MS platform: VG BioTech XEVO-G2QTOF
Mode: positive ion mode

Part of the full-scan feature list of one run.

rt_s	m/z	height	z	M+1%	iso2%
56	264.073	5.9e2	-	-	-
56	143.034	5.1e2	-	-	-
56	69.034	1.7e3	-	-	-
56	186.077	1.1e3	-	-	-
56	128.042	6.0e2	-	-	-
56	271.081	5.4e2	-	-	-
56	153.076	1.3e3	-	-	-
56	157.013	6.7e2	-	-	-
56	603.157	5.9e2	-	-	-
56	1125.332	5.6e2	-	-	-
56	291.046	1.3e3	-	-	-
56	353.082	6.6e2	-	-	-
56	168.066	6.4e2	-	-	-
56	121.028	6.1e2	-	-	-
57	187.108	1.5e3	-	-	-
57	289.091	1.0e3	-	-	-
57	83.050	1.0e3	-	-	-
57	287.096	7.0e2	-	-	-
57	222.098	6.4e2	-	-	-
57	182.081	8.4e2	-	-	-
57	87.045	5.8e2	-	-	-
57	146.095	5.3e2	-	-	-
57	115.039	1.4e3	-	-	-
57	269.150	1.1e3	-	-	-
57	141.018	1.0e3	-	-	-
57	177.038	7.3e2	-	-	-
57	705.184	7.3e2	-	-	-
57	81.033	5.5e2	-	-	-
57	285.118	1.3e3	-	-	-
57	251.139	1.1e3	-	-	-
57	272.114	9.1e2	-	-	-
57	544.130	6.2e2	-	-	-
57	146.118	5.5e2	-	-	-
57	332.134	1.7e3	-	-	-
57	95.049	1.5e3	-	-	-
57	175.109	1.5e3	-	-	-
57	99.044	1.0e3	-	-	-
57	131.123	9.0e2	-	-	-
57	275.070	8.6e2	-	-	-
57	272.111	8.0e2	-	-	-
57	299.133	7.8e2	-	-	-
57	607.211	6.6e2	-	-	-
57	200.165	6.2e2	-	-	-
57	236.150	6.2e2	-	-	-
57	230.158	5.6e2	-	-	-
57	158.118	9.1e2	-	-	-
57	172.098	8.3e2	-	-	-
57	505.182	7.6e2	-	-	-
57	205.118	7.5e2	-	-	-
57	163.043	7.4e2	-	-	-
57	686.233	5.6e2	-	-	-
57	476.161	5.6e2	-	-	-
57	206.102	1.6e3	-	-	-
57	101.060	9.4e2	-	-	-
57	350.151	5.7e2	-	-	-
57	603.147	5.6e2	-	-	-
57	490.165	5.1e2	-	-	-
57	686.247	1.1e3	1	31	-
57	133.142	1.0e3	-	-	-
57	146.092	7.4e2	-	-	-
57	231.029	6.9e2	-	-	-
58	256.082	1.6e3	-	-	-
58	217.119	1.1e3	-	-	-
58	544.141	5.5e2	-	-	-
58	344.132	1.4e3	-	-	-
58	137.081	8.9e2	-	-	-
58	645.163	7.9e2	1	32	-
58	326.117	6.8e2	-	-	-
58	183.068	6.3e2	-	-	-
58	154.084	5.9e2	-	-	-
58	113.060	5.2e2	-	-	-
58	495.017	7.0e2	-	-	-
58	299.137	6.9e2	-	-	-
58	259.078	6.5e2	-	-	-
58	137.060	8.8e2	-	-	-
58	285.112	7.4e2	-	-	-
58	263.047	5.6e2	-	-	-
58	351.068	1.1e3	-	-	-
58	174.112	1.1e3	-	-	-
58	206.106	6.8e2	-	-	-
58	429.938	5.4e2	-	-	-
58	241.155	1.6e3	-	-	-
58	310.089	8.1e2	-	-	-
58	147.079	6.4e2	-	-	-
58	256.084	1.1e3	-	-	-
58	128.071	7.5e2	-	-	-
58	177.040	7.3e2	-	-	-
58	154.088	6.3e2	-	-	-
58	189.044	8.4e2	-	-	-
58	232.153	6.9e2	-	-	-
58	278.124	6.8e2	-	-	-
58	162.022	5.3e2	-	-	-
59	664.114	9.5e2	-	-	-
59	179.049	1.7e3	-	-	-
59	242.140	1.4e3	-	-	-
59	247.051	5.8e2	-	-	-
59	277.036	7.7e2	-	-	-
59	285.117	5.2e2	-	-	-
59	202.144	1.2e3	-	-	-
59	460.201	9.2e2	-	-	-
59	495.022	7.1e2	-	-	-
59	143.035	5.8e2	-	-	-
59	72.081	5.1e2	-	-	-
59	307.095	1.4e3	-	-	-
59	233.060	8.2e2	-	-	-
59	247.063	6.2e2	-	-	-
60	175.060	5.7e2	-	-	-
60	256.080	7.1e2	-	-	-
60	543.134	6.2e2	-	-	-
60	157.011	5.2e2	-	-	-
60	145.048	1.5e3	-	-	-
60	335.083	8.9e2	-	-	-
60	177.041	5.4e2	-	-	-
60	344.091	1.2e3	-	-	-
60	242.140	1.2e3	-	-	-
60	241.152	5.7e2	-	-	-
60	277.034	5.5e2	-	-	-
61	199.153	1.7e3	-	-	-
61	441.101	6.2e2	-	-	-
61	229.150	7.2e2	-	-	-
61	204.087	8.5e2	-	-	-
61	230.995	5.7e2	-	-	-
62	225.014	7.5e2	-	-	-
62	131.034	5.5e2	-	-	-
62	181.056	6.5e2	-	-	-
62	335.069	7.0e2	-	-	-
62	85.030	6.6e2	-	-	-
62	131.032	6.1e2	-	-	-
62	307.098	6.1e2	-	-	-
63	495.013	7.2e2	-	-	-
63	179.048	5.2e2	-	-	-
63	335.073	5.3e2	-	-	-
63	174.079	5.7e2	-	-	-
63	230.992	7.5e2	-	-	-
63	131.034	6.9e2	-	-	-
65	157.013	7.8e2	-	-	-
65	251.069	5.7e2	-	-	-
65	189.039	1.1e3	1	10	-
65	160.061	1.5e3	-	-	-
65	263.018	7.0e2	-	-	-
65	199.151	9.9e2	-	-	-
65	175.024	8.4e2	-	-	-
66	405.006	7.0e2	-	-	-
66	242.143	6.5e2	-	-	-
66	251.071	7.2e2	-	-	-
67	193.071	5.1e2	-	-	-
67	242.141	7.8e2	-	-	-
67	199.152	7.7e2	-	-	-
68	142.088	5.2e2	-	-	-
68	242.137	7.0e2	-	-	-
68	141.959	6.3e2	-	-	-
69	242.141	7.4e2	-	-	-
69	405.012	6.9e2	-	-	-
69	141.961	5.3e2	-	-	-
69	188.092	1.5e3	-	-	-
70	381.083	6.0e2	-	-	-
70	175.025	6.8e2	-	-	-
70	157.015	6.2e2	-	-	-
71	118.087	5.8e2	-	-	-
71	242.138	5.7e2	-	-	-
71	381.080	6.5e2	-	-	-
72	242.140	5.6e2	-	-	-
72	131.034	6.2e2	-	-	-
72	158.962	7.5e2	-	-	-
72	124.038	6.7e2	-	-	-
72	118.086	7.2e2	-	-	-
73	174.076	9.2e2	-	-	-
73	189.040	5.5e2	-	-	-
74	256.082	7.9e2	-	-	-
74	381.080	5.3e2	-	-	-
74	256.085	6.0e2	-	-	-
74	124.040	1.1e3	-	-	-
75	158.962	7.4e2	-	-	-
75	146.092	5.9e2	-	-	-
77	204.088	5.6e2	-	-	-
78	160.097	1.6e3	-	-	-
78	307.096	1.4e3	-	-	-
78	160.060	8.3e2	-	-	-
78	337.091	6.0e2	-	-	-
78	307.101	7.1e2	-	-	-
78	335.076	6.8e2	-	-	-
79	307.096	8.0e2	-	-	-
80	242.140	5.2e2	-	-	-
80	251.070	8.3e2	-	-	-
81	181.052	5.6e2	-	-	-
81	142.123	6.2e2	-	-	-
81	150.058	5.4e2	-	-	-
81	202.181	5.6e2	-	-	-
82	344.135	6.0e2	-	-	-
82	182.081	7.1e2	-	-	-
82	242.140	5.3e2	-	-	-
82	188.092	7.0e2	-	-	-
83	181.051	6.7e2	-	-	-
83	162.022	7.1e2	-	-	-
83	310.096	6.6e2	-	-	-
83	188.089	5.4e2	-	-	-
84	251.070	1.4e3	1	10	-
84	309.095	1.7e3	-	-	-
84	242.141	6.8e2	-	-	-
84	135.945	5.2e2	-	-	-
